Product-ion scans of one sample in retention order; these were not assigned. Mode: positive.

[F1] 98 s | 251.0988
235.9530 90
234.9504 999
234.9026 76
234.1124 68
218.9298 70
216.9473 72
198.9279 226
180.9193 67
180.0823 56
180.0606 53
176.9855 61
176.9098 63
174.9877 79
163.0582 56
156.0440 63
155.9750 64
154.9721 52
150.0530 55
132.9075 66
117.0752 65
116.9332 103
109.0550 70
107.0517 63
106.9550 61
103.0595 97
84.9673 63
84.0859 55

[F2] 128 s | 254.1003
239.9417 94
236.9424 85
235.9483 90
234.9514 999
223.0916 68
220.8720 85
218.9401 73
217.0861 58
216.9354 156
208.9300 90
202.9227 59
199.9120 66
198.9282 367
198.1008 59
188.9635 62
180.9213 169
174.9843 164
169.0964 59
163.0336 66
158.9932 67
150.0703 74
147.0701 55
145.0639 59
127.0594 64
122.0983 57
120.9852 83
120.0845 100
95.0523 57
84.9652 80

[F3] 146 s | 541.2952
541.2976 75
498.2263 69
426.2315 117
424.4966 73
393.1677 101
386.8776 90
349.0589 69
329.1810 146
323.1631 74
312.1565 184
311.1638 95
290.0990 66
230.0919 72
221.0663 69
214.1280 199
213.1243 999
212.1296 81
212.1061 102
211.1061 104
210.1054 62
209.0980 75
208.1095 96
201.1236 96
195.0796 89
186.9799 63
183.1128 172
181.0955 120
179.1161 65
166.1068 69
166.0885 67
165.1029 239
138.0587 88
127.0419 62
116.0742 241
101.0773 122
100.0805 106

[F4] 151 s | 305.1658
290.1770 46
266.1841 499
264.2077 971
263.9041 64
262.1931 226
259.0565 63
246.1963 118
245.1262 42
241.1318 38
222.1961 44
221.1652 444
220.1799 271
205.1677 41
203.1609 37
199.0644 41
197.0820 47
191.9752 39
185.0907 48
158.0986 39
156.0793 52
153.0974 36
153.0333 43
150.1166 41
146.0826 39
144.0751 47
137.1101 999
136.0766 113
134.0963 41
133.0796 72
132.0811 40
131.0869 41
130.0906 102
128.1093 44
120.0864 143
119.0579 38
86.1043 63

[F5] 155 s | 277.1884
275.1411 72
259.1385 57
252.9648 222
234.9518 300
227.0355 72
219.9247 78
214.1128 74
213.0908 91
206.1189 499
203.0236 63
201.1112 79
191.1143 61
188.0022 61
175.1186 77
173.0664 126
172.0589 105
168.0804 66
156.0404 57
149.0622 109
148.0472 66
146.0606 118
144.0799 78
138.0629 56
138.0467 92
133.0686 82
130.0693 98
129.0746 103
128.0638 59
124.0458 75
117.0839 80
108.0558 60
107.0527 999
106.0441 123
98.0010 57
91.0621 98
84.0843 62

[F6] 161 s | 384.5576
382.2028 43
379.0367 124
366.1815 46
336.9851 68
323.1044 38
296.1314 42
270.0823 36
268.9745 40
266.0988 43
257.0103 76
251.1411 47
239.1565 40
237.1335 48
235.1134 48
229.9833 37
226.1113 43
218.0846 37
216.0840 40
213.1254 38
206.0843 39
197.1289 47
185.0920 39
178.0795 67
171.1150 53
167.1201 39
165.0061 45
157.1080 43
156.0791 46
152.0730 39
136.0639 999
130.0889 66
129.1034 54
123.0488 49
116.0756 55
110.0761 56
84.0864 55

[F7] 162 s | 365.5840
363.1765 59
350.1904 85
327.1720 56
315.0737 50
303.1461 51
293.1165 64
270.1343 77
262.1244 49
261.1262 67
255.1459 56
226.0529 50
217.1346 56
209.1145 48
208.0101 49
199.1400 49
196.0718 49
195.0692 50
192.0500 72
187.0785 59
175.1248 64
175.0494 51
174.0611 119
170.0588 48
159.0614 100
142.0898 57
142.0515 62
140.0851 49
137.0698 57
136.0648 999
132.0512 68
130.0758 56
129.1053 137
122.0677 61
115.0905 59
97.0281 52
84.0859 54

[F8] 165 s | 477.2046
430.1143 62
398.2937 67
397.6630 68
386.1502 57
367.1189 76
343.1074 55
332.1041 60
300.1297 60
277.0430 55
275.1631 55
270.0721 90
268.1305 54
267.0828 58
244.1301 89
240.0586 53
236.0527 59
229.1377 82
219.0853 94
217.0763 69
215.1430 54
203.1215 203
201.0861 55
197.1290 365
195.1096 109
194.1050 67
182.0818 62
162.0591 87
149.0227 52
147.0771 145
136.0696 54
135.1016 86
134.0989 999
130.0863 115
111.0483 58
101.0757 55
96.0485 84

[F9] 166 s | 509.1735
436.1505 87
418.1437 109
383.1421 75
313.1149 102
310.1243 75
284.1097 201
283.1083 286
274.0998 114
267.1109 77
256.0995 108
255.1115 78
242.0858 86
238.0829 184
228.0930 104
228.0703 178
215.0919 76
214.0846 413
213.1308 104
210.0913 93
206.0991 74
198.0851 116
196.0777 145
188.0746 169
186.0922 114
185.0843 106
184.0739 142
182.0925 95
171.0643 209
170.0604 999
168.0881 98
158.0631 87
147.0837 77
144.0798 343
130.0662 174
116.0759 89
86.1035 75

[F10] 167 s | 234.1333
220.0257 88
218.0160 80
210.0482 112
210.0030 75
204.0658 62
202.0158 90
200.0673 67
192.0360 53
184.9666 87
174.9839 55
169.1161 57
168.9815 79
164.0739 221
163.1218 54
162.0971 59
162.0552 999
156.0958 54
152.0821 58
146.0612 52
145.0539 59
144.0409 55
136.0767 105
136.0442 63
135.0429 60
134.9441 66
134.0995 53
134.0662 141
131.0561 54
123.0570 65
122.1032 73
122.0639 115
121.0804 51
110.0747 109
109.0739 57
104.0756 63
98.0618 53

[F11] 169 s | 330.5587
301.0411 25
300.0377 233
283.0329 26
282.0277 497
264.0177 104
256.0474 114
254.0326 115
246.0073 116
238.0396 117
236.0232 42
220.0271 50
218.0129 25
209.0647 47
208.0614 319
202.0174 39
200.0039 20
164.0733 40
163.0603 157
162.0570 999
144.0487 22
134.0623 33

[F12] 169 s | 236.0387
233.9819 53
228.0514 68
228.0202 67
226.0376 30
223.0272 50
220.0274 187
218.0107 46
215.9748 26
210.0434 102
210.0118 43
208.0615 70
208.0259 40
203.9934 31
202.0175 107
199.9988 39
192.1065 35
192.0088 41
190.0494 42
179.1205 28
174.0234 45
164.0694 212
163.0598 141
163.0302 25
162.0571 999
147.0673 40
146.0615 97
145.0513 49
144.0468 93
137.1100 34
136.0785 52
135.0508 30
134.0621 70
122.0606 60
117.0375 40
116.0542 134
107.0519 66

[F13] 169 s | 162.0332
157.9962 21
148.0684 22
145.0508 95
144.0456 556
143.0398 73
137.0642 20
134.0627 382
133.0539 174
118.0614 22
118.0426 33
117.0557 159
117.0252 69
116.0530 999
115.0443 41
108.0527 58
107.0510 117
106.0715 31
106.0523 22
104.0531 25
102.0496 25
99.0220 20
91.0584 40
90.0505 39
89.0435 430

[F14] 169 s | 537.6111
489.0792 21
473.0729 20
472.0725 102
471.0706 375
454.0674 37
453.0594 161
331.0600 21
329.1533 21
282.0306 37
209.0638 138
208.0612 999
162.0561 104

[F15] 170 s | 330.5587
300.0375 134
286.0201 29
284.0267 21
283.0327 81
282.0278 617
264.0167 124
256.0493 144
254.0333 56
246.0061 113
238.0388 124
228.0564 24
220.0267 46
210.0455 35
209.0645 23
208.0613 248
202.0204 43
200.0000 28
190.0501 33
164.0678 24
163.0614 89
162.0566 999
144.0450 31
134.0611 39

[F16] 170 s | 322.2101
322.2118 248
304.2033 30
281.2069 49
280.2045 169
279.2238 100
278.2216 392
277.2111 31
276.2045 92
236.2140 32
236.1828 131
235.1804 415
234.1947 109
224.0460 69
219.1837 38
217.1675 36
208.0600 43
186.0892 27
177.1413 53
177.0577 25
176.0825 26
172.0786 26
164.1297 56
162.0586 182
157.0815 26
156.0818 35
153.1299 44
152.1279 114
151.1248 999
150.1142 61
147.0951 30
147.0653 25
144.0834 49
144.0465 33
114.0969 33
110.0756 50
86.1029 28

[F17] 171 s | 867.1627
660.1104 24
472.0744 83
471.0691 304
455.0624 49
454.0615 185
453.0589 999
208.0607 90

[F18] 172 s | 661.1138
494.0820 21
472.0757 88
471.0722 307
455.2203 25
455.0625 68
454.2436 26
454.1752 27
454.0613 237
453.0585 996
305.0535 21
300.0367 162
284.0280 21
283.0330 150
282.0273 999
265.0252 21
264.0175 148
256.0487 21
246.0079 69
245.9870 21
213.1227 31
209.1350 34
208.0624 171
190.0496 110
163.0588 34
162.0567 193
136.0703 20

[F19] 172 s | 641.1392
472.0731 41
471.0682 167
454.0657 97
453.0596 392
438.0872 26
437.0819 23
230.0429 248
209.0645 162
208.0608 999
191.0535 26
190.0502 164
162.0574 150

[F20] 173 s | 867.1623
699.3406 45
699.0320 48
667.2437 58
659.2471 57
658.3318 48
650.2240 48
642.0150 49
622.2319 46
600.2448 47
578.0829 50
551.1476 48
513.3071 71
472.0713 67
471.0644 365
455.0584 52
454.0499 155
453.0608 999
450.0954 67
437.1102 48
334.0713 48
326.1146 48
325.1815 48
321.1014 56
296.1424 48
262.1269 75
246.1047 48
245.1854 65
213.1258 46
208.0589 234
201.1212 50
195.0702 44
190.0512 67
164.0592 50
162.0587 100
159.1126 46
118.0812 48

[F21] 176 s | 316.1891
302.1235 350
284.1128 153
277.1289 999
269.1247 31
260.1004 25
259.1189 258
257.1018 27
256.0512 21
253.1001 23
239.1519 21
233.1399 96
231.0775 149
220.1067 24
216.1123 24
215.1401 37
187.1462 116
187.0894 36
187.0386 21
179.0839 22
176.0693 22
175.1185 49
162.0573 26
158.0918 22
150.0564 52
147.1159 41
141.0723 21
132.0866 25
132.0478 96
130.0911 42
129.1088 33
120.0846 22
116.0751 33
111.0602 30
110.0759 51
98.0667 23
84.0482 32

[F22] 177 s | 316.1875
302.1236 462
302.0836 36
284.7474 34
284.1140 132
283.0238 42
277.1292 999
270.0755 42
259.1179 269
256.0446 39
242.0894 35
239.1134 49
239.0949 49
238.0300 48
236.1164 37
233.1399 137
231.0786 216
230.0894 53
215.1435 50
211.0916 40
205.1167 35
202.1006 46
192.0643 36
187.1501 48
175.1207 47
166.0605 55
162.0535 48
159.1147 59
147.1111 40
137.0629 77
134.0618 37
132.0475 44
129.1056 38
127.0719 35
116.0734 43
102.0968 37
85.0343 37

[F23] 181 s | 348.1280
348.1310 418
331.1146 50
330.1141 240
314.0942 56
313.0906 92
260.0988 56
248.1431 55
247.0906 56
244.1074 307
234.1204 48
233.9817 49
222.0894 55
217.1147 48
216.1127 173
211.0970 63
210.0834 63
201.1201 54
185.0906 63
184.0388 49
159.0944 47
157.0808 56
148.0851 52
146.0633 140
144.0875 47
144.0671 48
137.0551 61
133.0488 61
132.0472 999
129.1043 62
128.0427 57
125.0751 72
110.0728 85
106.0680 49
105.0619 256
105.0403 61
93.0804 48

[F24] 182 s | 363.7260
362.2132 230
349.1330 203
348.1287 999
331.1245 74
330.1197 333
275.1684 222
244.1082 114
242.1478 204
240.1348 82
239.1296 84
226.1213 80
225.1252 71
217.1193 93
208.0955 110
207.0651 79
205.1408 71
205.1203 81
205.0953 68
204.1348 217
197.1242 91
188.0713 218
186.1255 77
183.1008 95
176.0728 80
169.1361 81
169.0992 189
165.0920 126
147.1147 222
141.1006 250
139.0783 69
137.0993 124
131.1225 131
129.1080 153
116.0734 83
95.0898 137
86.1018 237

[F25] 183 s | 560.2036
474.1600 65
440.1879 139
439.1866 500
424.1653 65
423.1656 125
422.1576 698
394.1664 98
370.1102 123
324.0943 205
323.0899 999
315.1340 89
299.1127 52
298.1035 132
297.1143 123
291.0659 69
271.1441 56
268.1376 58
265.0812 65
260.0849 53
256.0604 278
244.0609 68
229.1661 50
215.1369 67
212.1080 55
202.0617 93
201.0549 713
158.0842 54
147.1161 73
136.0783 122
133.0605 58
127.0967 70
113.0774 53
110.0789 66
102.0578 71
98.0642 87
86.1052 63

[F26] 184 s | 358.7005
357.1863 68
355.1978 332
296.1269 74
296.0902 84
277.1185 61
273.0926 72
249.1244 74
246.1281 123
245.1285 431
244.1641 999
227.1622 66
227.1018 65
226.1576 246
223.0780 66
220.1308 61
218.1394 107
217.1332 594
216.1220 106
215.1346 68
202.0972 98
199.1102 64
181.1014 65
175.1209 76
162.0605 62
158.0840 76
156.0825 71
148.1120 67
147.1116 166
144.0871 74
130.0896 170
129.1038 269
120.0821 217
116.0760 85
110.0759 98
102.0570 62
84.0872 193

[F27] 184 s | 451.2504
437.2010 92
415.1128 63
389.2387 160
372.2014 60
371.1913 70
357.1313 61
329.1443 131
311.1328 309
294.1454 60
282.0182 60
276.1541 205
258.1422 220
258.1057 158
243.1348 135
242.1531 66
242.1009 60
240.0978 236
234.1076 72
225.0968 70
224.1007 93
215.1392 223
215.1157 64
195.0744 151
186.1321 88
185.1282 199
175.1225 110
158.1385 140
157.1355 999
156.0785 70
147.1145 207
136.0734 135
130.0907 109
129.1038 102
116.0731 71
102.0592 99
86.1008 105

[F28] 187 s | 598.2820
428.1635 49
398.1877 51
351.1125 56
350.1309 51
313.1507 52
310.1821 57
294.0356 41
293.1202 54
273.1248 48
267.1678 284
250.1428 43
248.1566 66
244.1281 41
240.0333 42
235.0838 48
231.1129 52
216.0809 40
211.1053 51
209.1275 44
203.1211 46
203.0634 40
192.0787 52
184.0689 42
177.0573 738
177.0291 66
173.1353 41
159.0929 44
156.0791 999
145.0336 42
137.0659 43
136.0831 59
130.0660 58
123.0465 67
115.0904 55
111.0764 52
110.0741 265

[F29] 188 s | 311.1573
291.0847 52
268.1392 47
266.0293 156
254.0892 55
253.0882 54
240.0511 49
238.0317 49
236.0027 68
223.0710 52
219.0948 77
194.0017 56
188.0758 68
182.1201 96
181.1011 47
179.1239 46
177.1026 65
172.0984 45
162.0561 98
160.0788 56
152.0751 49
148.0706 58
146.0616 325
144.0874 98
137.0430 133
136.0422 999
126.0577 64
123.0576 45
120.0870 63
118.0724 52
115.0573 52
113.0704 47
108.0490 106
107.0564 61
96.0478 136
93.0764 52
88.0825 51

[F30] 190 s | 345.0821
343.1320 142
315.1182 52
302.0270 61
284.0202 52
273.0509 45
266.0921 49
266.0348 52
254.0371 169
244.1645 68
239.1362 73
237.0273 45
223.1272 81
223.0718 57
218.0061 55
213.0742 51
201.1281 58
192.0660 50
185.0423 200
184.0384 999
182.0785 55
165.0643 45
163.0597 115
162.0575 499
158.0968 72
155.1207 126
148.0734 49
146.0641 134
140.1059 66
134.0656 82
130.0905 116
130.0712 137
120.0877 84
116.0733 66
98.0994 67
98.0638 77
96.0873 54

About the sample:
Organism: Mus musculus
Acquired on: maXis 4G
Material: feces
Treatment: glycocholic acid gavage
Time: time point 1
Extract: methanol-water (7:3)
Data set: Bile acids gavage experiment
Repository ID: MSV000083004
